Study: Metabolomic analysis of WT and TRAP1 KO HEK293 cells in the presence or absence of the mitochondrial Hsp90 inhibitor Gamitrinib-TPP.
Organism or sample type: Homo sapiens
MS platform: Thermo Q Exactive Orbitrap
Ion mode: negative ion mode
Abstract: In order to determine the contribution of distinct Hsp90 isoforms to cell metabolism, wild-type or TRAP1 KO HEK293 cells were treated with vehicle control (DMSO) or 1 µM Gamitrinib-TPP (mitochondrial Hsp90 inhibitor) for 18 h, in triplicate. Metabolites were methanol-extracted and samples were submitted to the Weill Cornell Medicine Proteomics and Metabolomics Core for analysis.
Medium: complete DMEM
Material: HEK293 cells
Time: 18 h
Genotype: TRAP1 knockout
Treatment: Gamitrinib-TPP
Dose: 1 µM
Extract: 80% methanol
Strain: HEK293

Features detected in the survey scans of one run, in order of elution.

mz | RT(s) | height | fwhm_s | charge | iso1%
350.458 | 815 | 3.1e4 | 14 | - | -
633.935 | 815 | 2.5e4 | 10 | - | -
294.485 | 816 | 2.1e5 | 15 | - | -
565.958 | 816 | 1.5e5 | 14 | 1 | 24
165.019 | 816 | 1.3e5 | 20 | - | -
281.464 | 816 | 1.2e5 | 14 | - | -
645.928 | 816 | 9.1e4 | 13 | - | -
312.965 | 816 | 8.3e4 | 17 | - | -
609.967 | 816 | 6.7e4 | 18 | - | -
126.500 | 816 | 5.5e4 | 13 | - | -
643.031 | 816 | 5.2e4 | 10 | - | -
330.060 | 816 | 4.8e4 | 13 | - | -
316.026 | 816 | 3.7e4 | 8 | - | -
361.453 | 816 | 3.7e4 | 16 | - | -
248.974 | 816 | 3.4e4 | 25 | - | -
536.069 | 816 | 3.2e4 | 6 | - | -
207.051 | 816 | 2.6e4 | 14 | - | -
583.969 | 817 | 1.4e5 | 11 | - | -
274.873 | 817 | 7.4e4 | 61 | - | -
225.985 | 817 | 5.0e4 | 15 | - | -
472.823 | 817 | 4.9e4 | 30 | - | -
78.957 | 817 | 4.8e4 | 43 | - | -
146.010 | 817 | 4.7e4 | 19 | - | -
286.478 | 817 | 4.3e4 | 11 | - | -
169.026 | 817 | 3.7e4 | 304 | - | -
476.933 | 817 | 3.3e4 | 8 | - | -
438.854 | 817 | 3.2e4 | 9 | - | -
573.953 | 817 | 2.7e4 | 6 | - | -
392.858 | 819 | 3.0e5 | 27 | - | -
454.813 | 819 | 8.1e4 | 20 | - | -
542.929 | 819 | 6.9e4 | 14 | - | -
436.802 | 819 | 5.8e4 | 22 | - | -
412.857 | 819 | 4.7e4 | 26 | - | -
576.956 | 819 | 4.5e4 | 9 | - | -
244.002 | 819 | 4.1e4 | 197 | - | -
332.891 | 820 | 2.8e5 | 27 | 1 | 12
647.934 | 820 | 9.5e4 | 22 | - | -
636.938 | 820 | 3.8e4 | 8 | - | -
174.939 | 820 | 3.0e4 | 6 | - | -
296.870 | 821 | 2.4e5 | 23 | - | -
272.924 | 821 | 2.1e5 | 32 | - | -
256.910 | 821 | 1.5e5 | 32 | - | -
549.953 | 821 | 6.2e4 | 20 | - | -
357.071 | 821 | 5.2e4 | 22 | - | -
669.917 | 821 | 4.0e4 | 18 | - | -
271.931 | 821 | 3.4e4 | 18 | - | -
450.837 | 821 | 3.2e4 | 21 | - | -
767.897 | 821 | 3.0e4 | 13 | - | -
315.880 | 823 | 2.2e5 | 24 | 1 | 23
255.913 | 823 | 2.2e5 | 33 | - | -
480.972 | 823 | 1.6e5 | 14 | - | -
316.877 | 823 | 1.5e5 | 27 | - | -
122.025 | 823 | 1.2e5 | 358 | - | -
500.973 | 823 | 1.2e5 | 14 | - | -
256.918 | 823 | 9.5e4 | 32 | - | -
280.910 | 823 | 9.0e4 | 35 | - | -
470.835 | 823 | 6.2e4 | 27 | - | -
308.979 | 823 | 4.4e4 | 14 | - | -
558.952 | 823 | 3.9e4 | 12 | - | -
164.957 | 823 | 2.7e4 | 29 | - | -
202.027 | 823 | 2.4e4 | 5 | - | -
137.941 | 824 | 3.4e5 | 27 | - | -
410.868 | 824 | 1.5e5 | 26 | - | -
434.814 | 824 | 1.3e5 | 25 | 1 | 27
350.901 | 824 | 1.2e5 | 28 | - | -
393.857 | 824 | 5.1e4 | 26 | - | -
512.791 | 824 | 4.6e4 | 19 | - | -
265.148 | 824 | 3.6e4 | 93 | - | -
352.850 | 824 | 3.2e4 | 13 | - | -
110.940 | 824 | 3.2e4 | 23 | - | -
488.845 | 824 | 2.7e4 | 12 | - | -
742.079 | 825 | 8.9e4 | 14 | - | -
358.887 | 825 | 7.6e4 | 34 | - | -
452.824 | 825 | 7.0e4 | 21 | - | -
356.835 | 825 | 3.1e4 | 13 | - | -
155.010 | 825 | 3.1e4 | 39 | - | -
237.902 | 825 | 3.0e4 | 19 | - | -
260.910 | 826 | 5.6e4 | 44 | - | -
139.938 | 826 | 5.4e4 | 23 | - | -
200.057 | 826 | 2.7e4 | 29 | - | -
308.058 | 826 | 2.5e4 | 15 | - | -
332.980 | 828 | 2.6e5 | 13 | - | -
275.089 | 828 | 1.6e5 | 13 | - | -
157.025 | 828 | 6.1e4 | 357 | - | -
352.862 | 828 | 5.9e4 | 30 | - | -
272.020 | 828 | 5.4e4 | 16 | - | -
282.957 | 828 | 5.3e4 | 17 | - | -
404.054 | 828 | 4.1e4 | 55 | - | -
296.959 | 828 | 3.5e4 | 12 | - | -
410.957 | 828 | 3.2e4 | 8 | - | -
159.103 | 828 | 2.5e4 | 18 | - | -
158.010 | 829 | 5.0e4 | 17 | - | -
164.952 | 829 | 3.1e4 | 14 | - | -
478.828 | 829 | 3.0e4 | 13 | - | -
743.081 | 829 | 2.7e4 | 8 | - | -
273.013 | 830 | 2.2e5 | 14 | - | -
390.869 | 830 | 1.9e5 | 23 | 1 | 20
254.921 | 830 | 1.7e5 | 38 | - | -
236.911 | 830 | 7.5e4 | 38 | - | -
162.956 | 830 | 6.8e4 | 21 | - | -
486.857 | 830 | 6.6e4 | 20 | - | -
176.020 | 830 | 5.4e4 | 18 | - | -
504.867 | 830 | 4.6e4 | 27 | - | -
338.888 | 830 | 4.1e4 | 55 | - | -
185.082 | 830 | 4.0e4 | 366 | - | -
160.025 | 830 | 2.5e4 | 10 | - | -
253.924 | 832 | 2.3e5 | 55 | - | -
426.890 | 832 | 1.7e5 | 35 | 1 | 21
313.891 | 832 | 1.5e5 | 25 | - | -
235.913 | 832 | 1.2e5 | 37 | - | -
269.942 | 832 | 1.0e5 | 52 | - | -
294.881 | 832 | 9.1e4 | 30 | - | -
356.862 | 832 | 9.0e4 | 55 | - | -
349.912 | 832 | 6.4e4 | 43 | - | -
176.033 | 832 | 3.8e4 | 8 | - | -
347.919 | 832 | 3.3e4 | 34 | - | -
154.982 | 832 | 3.1e4 | 9 | - | -
418.891 | 832 | 2.9e4 | 20 | - | -
141.013 | 832 | 2.8e4 | 25 | - | -
119.039 | 832 | 2.7e4 | 10 | - | -
336.888 | 833 | 2.6e5 | 58 | - | -
408.879 | 833 | 2.1e5 | 23 | 1 | 21
136.965 | 833 | 7.4e4 | 36 | - | -
156.925 | 833 | 3.5e4 | 50 | - | -
205.072 | 833 | 3.1e4 | 36 | - | -
516.813 | 833 | 2.9e4 | 13 | - | -
175.947 | 834 | 2.7e5 | 59 | - | -
358.870 | 834 | 4.9e4 | 51 | - | -
261.073 | 834 | 3.9e4 | 9 | - | -
468.846 | 834 | 3.8e4 | 23 | - | -
184.062 | 834 | 3.4e4 | 367 | - | -
149.061 | 834 | 3.0e4 | 58 | - | -
167.046 | 834 | 2.7e4 | 38 | - | -
456.847 | 836 | 7.6e4 | 51 | - | -
372.858 | 836 | 6.5e4 | 30 | - | -
356.899 | 836 | 6.4e4 | 31 | - | -
361.029 | 836 | 5.4e4 | 12 | - | -
476.820 | 836 | 3.7e4 | 56 | - | -
349.978 | 837 | 1.5e5 | 17 | - | -
270.935 | 837 | 1.3e5 | 52 | - | -
332.899 | 837 | 8.4e4 | 24 | - | -
176.951 | 837 | 8.3e4 | 59 | - | -
278.921 | 837 | 7.3e4 | 57 | - | -
307.151 | 837 | 5.1e4 | 30 | - | -
427.955 | 837 | 4.1e4 | 16 | - | -
190.018 | 837 | 2.4e4 | 16 | - | -
369.977 | 838 | 3.1e5 | 17 | - | -
429.944 | 838 | 1.0e5 | 17 | - | -
254.928 | 838 | 6.6e4 | 38 | - | -
489.911 | 838 | 3.1e4 | 9 | - | -
489.936 | 838 | 2.9e4 | 8 | - | -
91.030 | 838 | 2.7e4 | 33 | - | -
119.039 | 838 | 2.6e4 | 13 | - | -
158.989 | 838 | 2.6e4 | 17 | - | -
348.912 | 840 | 3.4e5 | 52 | - | -
338.067 | 840 | 1.8e5 | 13 | - | -
176.944 | 840 | 1.7e5 | 60 | - | -
135.045 | 840 | 1.3e5 | 113 | - | -
202.072 | 840 | 5.9e4 | 22 | - | -
391.959 | 840 | 5.7e4 | 13 | - | -
228.052 | 840 | 5.5e4 | 24 | - | -
307.080 | 840 | 3.7e4 | 68 | - | -
350.910 | 840 | 3.2e4 | 13 | - | -
402.011 | 841 | 2.6e5 | 16 | - | -
310.902 | 841 | 3.1e4 | 14 | - | -
293.982 | 842 | 7.8e4 | 16 | - | -
586.062 | 842 | 4.9e4 | 16 | - | -
190.036 | 844 | 1.0e5 | 16 | - | -
633.133 | 845 | 2.5e5 | 14 | 1 | 28
709.132 | 845 | 1.4e5 | 14 | 1 | 29
457.993 | 845 | 1.0e5 | 16 | - | -
206.031 | 845 | 5.5e4 | 18 | - | -
184.975 | 845 | 4.9e4 | 26 | - | -
194.023 | 845 | 4.2e4 | 16 | - | -
829.096 | 845 | 3.4e4 | 10 | - | -
306.067 | 846 | 1.3e5 | 14 | 2 | 29
184.979 | 846 | 1.1e5 | 18 | - | -
731.114 | 846 | 9.7e4 | 14 | - | -
753.099 | 846 | 7.3e4 | 12 | - | -
655.115 | 846 | 6.9e4 | 16 | - | -
317.099 | 846 | 4.7e4 | 13 | - | -
195.992 | 846 | 3.8e4 | 25 | - | -
185.052 | 846 | 3.3e4 | 14 | - | -
677.100 | 846 | 3.1e4 | 9 | - | -
179.976 | 846 | 2.6e4 | 39 | - | -
342.929 | 847 | 2.0e5 | 26 | - | -
400.907 | 847 | 4.9e4 | 16 | - | -
443.918 | 847 | 4.3e4 | 14 | - | -
124.052 | 847 | 3.8e4 | 149 | - | -
203.056 | 847 | 3.3e4 | 38 | - | -
259.013 | 847 | 3.3e4 | 16 | - | -
261.008 | 847 | 3.3e4 | 12 | - | -
289.995 | 847 | 2.7e4 | 7 | - | -
380.869 | 847 | 2.7e4 | 21 | - | -
95.980 | 847 | 2.6e4 | 12 | - | -
139.040 | 847 | 2.5e4 | 39 | - | -
418.918 | 849 | 2.6e5 | 20 | 1 | 20
444.914 | 849 | 1.9e5 | 14 | 1 | 18
287.963 | 849 | 1.7e5 | 18 | - | -
358.951 | 849 | 1.4e5 | 16 | - | -
